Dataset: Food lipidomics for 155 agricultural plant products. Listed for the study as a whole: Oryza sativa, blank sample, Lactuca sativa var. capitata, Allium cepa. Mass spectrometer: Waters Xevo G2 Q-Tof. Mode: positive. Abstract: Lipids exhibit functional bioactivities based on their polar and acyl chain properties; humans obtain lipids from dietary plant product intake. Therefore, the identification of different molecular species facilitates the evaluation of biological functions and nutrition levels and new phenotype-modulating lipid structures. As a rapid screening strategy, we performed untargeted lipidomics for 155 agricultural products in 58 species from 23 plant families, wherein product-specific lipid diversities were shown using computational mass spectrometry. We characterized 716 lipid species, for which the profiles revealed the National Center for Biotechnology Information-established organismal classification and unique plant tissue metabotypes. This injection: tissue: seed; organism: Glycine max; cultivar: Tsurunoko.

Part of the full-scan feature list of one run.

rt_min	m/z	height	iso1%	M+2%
0.04	156.112	5.4e2	-	-
0.04	195.145	6.5e2	-	-
0.06	288.177	8.6e2	-	-
0.06	195.100	8.4e2	-	-
0.06	271.155	6.6e2	-	-
0.06	311.179	6.5e2	-	-
0.07	239.130	1.4e3	-	-
0.07	109.064	6.5e2	-	-
0.07	255.194	6.1e2	-	-
0.07	179.110	1.2e3	-	-
0.07	195.120	5.9e2	-	-
0.07	274.164	8.3e2	-	-
0.07	225.157	6.1e2	-	-
0.08	149.936	1.3e3	-	-
0.08	117.092	7.7e2	-	-
0.08	269.172	7.0e2	-	-
0.08	119.087	5.6e2	-	-
0.08	276.147	5.7e2	-	-
0.09	244.154	9.2e2	-	-
0.09	181.087	6.1e2	-	-
0.09	272.146	5.5e2	-	-
0.10	211.097	8.8e2	-	-
0.10	280.159	6.1e2	-	-
0.10	195.140	6.7e2	-	-
0.10	256.154	6.2e2	-	-
0.10	251.179	7.2e2	-	-
0.10	285.167	6.5e2	-	-
0.11	213.114	1.4e3	-	-
0.11	201.111	8.3e2	-	-
0.11	257.214	7.5e2	-	-
0.11	119.090	7.1e2	-	-
0.11	271.192	6.9e2	-	-
0.11	225.152	6.7e2	-	-
0.11	218.139	5.6e2	-	-
0.11	237.176	6.4e2	-	-
0.12	213.112	1.2e3	-	-
0.12	171.132	6.1e2	-	-
0.12	244.150	8.3e2	-	-
0.12	271.152	7.5e2	-	-
0.13	262.163	9.6e2	-	-
0.13	239.160	6.7e2	-	-
0.13	179.105	6.5e2	-	-
0.13	225.147	6.4e2	-	-
0.13	201.115	7.2e2	-	-
0.13	199.096	6.5e2	-	-
0.13	256.162	6.1e2	-	-
0.13	143.069	6.1e2	-	-
0.13	151.102	5.4e2	-	-
0.14	234.131	7.4e2	-	-
0.14	157.090	8.8e2	-	-
0.14	269.135	8.1e2	-	-
0.15	246.171	8.5e2	-	-
0.15	139.077	6.5e2	-	-
0.15	181.085	6.0e2	-	-
0.15	246.129	6.0e2	-	-
0.15	205.091	5.8e2	-	-
0.15	163.114	5.5e2	-	-
0.15	190.952	8.2e2	-	-
0.16	129.100	6.9e2	-	-
0.16	195.101	6.7e2	-	-
0.16	125.092	5.5e2	-	-
0.16	109.101	8.0e2	-	-
0.16	274.168	9.5e2	-	-
0.16	181.123	8.9e2	-	-
0.17	269.141	8.3e2	-	-
0.17	195.137	6.6e2	-	-
0.17	205.087	1.2e3	-	-
0.17	239.127	1.0e3	-	-
0.17	139.051	8.7e2	-	-
0.17	283.155	5.7e2	-	-
0.18	391.281	7.7e2	-	-
0.18	190.958	1.2e3	-	-
0.18	185.121	9.1e2	-	-
0.18	228.129	8.7e2	-	-
0.18	223.135	7.1e2	-	-
0.18	119.087	6.5e2	-	-
0.18	285.166	6.0e2	-	-
0.19	245.139	9.8e2	-	-
0.19	113.061	7.8e2	-	-
0.19	155.070	7.3e2	-	-
0.19	201.110	7.2e2	-	-
0.19	167.069	5.9e2	-	-
0.19	207.161	5.5e2	-	-
0.19	241.143	8.2e2	-	-
0.19	243.121	7.2e2	-	-
0.19	258.129	7.1e2	-	-
0.19	246.135	6.9e2	-	-
0.19	274.163	7.8e2	-	-
0.19	115.079	6.7e2	-	-
0.20	304.175	8.4e2	-	-
0.20	253.182	6.8e2	-	-
0.20	121.105	5.6e2	-	-
0.20	269.178	8.1e2	-	-
0.20	195.125	7.4e2	-	-
0.20	318.186	6.1e2	-	-
0.21	269.140	1.1e3	-	-
0.21	129.104	7.2e2	-	-
0.21	213.152	9.3e2	-	-
0.21	267.162	8.8e2	-	-
0.23	269.245	7.8e2	-	-
0.23	134.114	7.6e2	-	-
0.23	156.111	5.5e2	-	-
0.25	145.051	2.2e3	-	-
0.25	127.040	1.6e3	-	-
0.25	163.061	1.2e3	-	-
0.25	343.121	8.6e2	-	-
0.25	182.192	7.7e2	-	-
0.25	285.170	5.6e2	-	-
0.28	157.085	2.1e3	-	-
0.28	155.154	1.8e3	-	-
0.28	119.090	1.7e3	-	-
0.28	175.117	1.5e3	-	-
0.28	519.110	1.1e3	-	-
0.28	273.075	8.9e2	-	-
0.28	239.156	6.2e2	-	-
0.31	225.147	9.4e2	-	-
0.31	153.092	8.8e2	-	-
0.31	139.073	6.5e2	-	-
0.31	227.164	6.2e2	-	-
0.34	181.126	1.1e3	-	-
0.34	185.116	1.1e3	-	-
0.34	199.137	8.8e2	-	-
0.34	203.091	8.8e2	-	-
0.34	215.130	8.1e2	-	-
0.34	195.104	7.0e2	-	-
0.34	193.124	7.0e2	-	-
0.34	237.149	6.7e2	-	-
0.34	309.206	6.5e2	-	-
0.37	141.093	9.7e2	-	-
0.37	226.182	9.2e2	-	-
0.37	137.097	8.6e2	-	-
0.37	107.071	7.2e2	-	-
0.37	209.155	6.3e2	-	-
0.37	304.178	5.8e2	-	-
0.38	251.179	1.2e3	-	-
0.38	253.144	1.0e3	-	-
0.38	169.124	7.8e2	-	-
0.38	253.177	6.7e2	-	-
0.38	151.114	6.1e2	-	-
0.39	197.151	9.1e2	-	-
0.41	195.136	2.0e3	-	-
0.41	123.080	1.2e3	-	-
0.41	267.158	1.2e3	-	-
0.41	229.150	8.5e2	-	-
0.41	187.098	8.4e2	-	-
0.41	269.175	6.9e2	-	-
0.41	199.098	6.4e2	-	-
0.41	239.164	6.2e2	-	-
0.41	215.162	6.1e2	-	-
0.41	218.139	5.6e2	-	-
0.42	139.051	7.6e2	-	-
0.42	257.140	5.8e2	-	-
0.44	213.110	1.3e3	-	-
0.44	171.102	9.6e2	-	-
0.44	190.960	9.5e2	-	-
0.44	193.119	7.5e2	-	-
0.44	214.090	7.4e2	-	-
0.44	139.115	6.5e2	-	-
0.44	251.186	6.2e2	-	-
0.44	275.199	1.9e3	-	-
0.44	276.187	5.5e2	-	-
0.45	243.122	8.8e2	-	-
0.45	225.151	7.5e2	-	-
0.45	302.191	7.3e2	-	-
0.45	183.138	7.2e2	-	-
0.45	163.077	6.7e2	-	-
0.45	244.150	6.6e2	-	-
0.45	301.162	5.8e2	-	-
0.45	111.117	5.4e2	-	-
0.45	177.055	1.5e3	-	-
0.45	351.214	1.4e3	-	-
0.45	309.206	1.2e3	-	-
0.45	348.274	1.2e3	-	-
0.45	245.136	1.1e3	-	-
0.45	274.168	9.2e2	-	-
0.45	223.097	6.8e2	-	-
0.45	139.076	6.6e2	-	-
0.45	146.981	1.5e3	-	-
0.45	391.280	8.7e2	-	-
0.45	187.092	5.8e2	-	-
0.46	205.087	1.3e3	-	-
0.46	225.147	1.0e3	-	-
0.46	221.149	5.8e2	-	-
0.46	167.073	5.5e2	-	-
0.46	211.134	2.2e3	-	-
0.46	195.140	1.6e3	-	-
0.46	269.238	8.1e2	-	-
0.46	244.161	6.7e2	-	-
0.46	234.138	6.1e2	-	-
0.46	316.175	5.4e2	-	-
0.47	213.149	1.6e3	-	-
0.47	293.210	1.4e3	-	-
0.47	223.171	9.7e2	-	-
0.47	217.109	8.0e2	-	-
0.47	115.077	7.7e2	-	-
0.47	185.081	6.9e2	-	-
0.47	179.106	6.5e2	-	-
0.47	293.173	5.8e2	-	-
0.47	311.224	5.6e2	-	-
0.47	262.161	8.3e2	-	-
